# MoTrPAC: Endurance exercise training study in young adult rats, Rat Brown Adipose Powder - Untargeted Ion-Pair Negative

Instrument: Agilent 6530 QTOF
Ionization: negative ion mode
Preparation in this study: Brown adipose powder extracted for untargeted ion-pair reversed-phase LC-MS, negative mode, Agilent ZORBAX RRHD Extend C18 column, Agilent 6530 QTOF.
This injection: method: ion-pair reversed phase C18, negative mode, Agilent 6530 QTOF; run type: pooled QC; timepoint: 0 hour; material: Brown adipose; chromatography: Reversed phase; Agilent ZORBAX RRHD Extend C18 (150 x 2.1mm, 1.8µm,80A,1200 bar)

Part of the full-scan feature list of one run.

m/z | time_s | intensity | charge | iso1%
59.015 | 21 | 2.0e4 | - | -
310.204 | 21 | 1.5e4 | 1 | 23
116.929 | 56 | 1.2e4 | - | -
463.010 | 60 | 1.7e4 | 1 | 19
545.012 | 60 | 1.2e4 | - | -
201.025 | 60 | 1.2e4 | - | -
143.991 | 60 | 8.4e3 | - | -
690.981 | 61 | 2.1e4 | - | -
545.001 | 61 | 1.5e4 | - | -
706.956 | 61 | 1.3e4 | - | -
857.020 | 61 | 9.4e3 | - | -
970.978 | 61 | 9.1e3 | - | -
1060.006 | 62 | 2.1e4 | - | -
627.001 | 62 | 1.6e4 | - | -
709.002 | 62 | 1.4e4 | - | -
962.031 | 62 | 1.3e4 | - | -
806.978 | 62 | 9.9e3 | - | -
1142.996 | 62 | 9.7e3 | - | -
1197.976 | 62 | 9.1e3 | - | -
1052.976 | 62 | 8.0e3 | - | -
447.033 | 63 | 1.4e4 | - | -
926.950 | 64 | 1.0e5 | 1 | 25
814.002 | 64 | 4.3e4 | 1 | 64
485.997 | 64 | 2.9e4 | - | -
1076.977 | 64 | 1.8e4 | - | -
1158.977 | 64 | 1.5e4 | - | -
156.989 | 64 | 8.6e3 | - | -
746.971 | 65 | 2.2e5 | 1 | 20
664.970 | 65 | 2.2e5 | 1 | 18
582.968 | 65 | 1.8e5 | 1 | 17
828.973 | 65 | 1.7e5 | 1 | 24
402.992 | 65 | 1.7e5 | 1 | 13
910.974 | 65 | 1.4e5 | 1 | 25
895.000 | 65 | 1.4e5 | - | -
762.944 | 65 | 1.1e5 | 1 | 20
844.946 | 65 | 1.1e5 | 1 | 23
500.967 | 65 | 1.0e5 | 1 | 13
680.943 | 65 | 9.0e4 | 1 | 18
1008.952 | 65 | 8.8e4 | 1 | 34
223.015 | 65 | 8.2e4 | 1 | 8
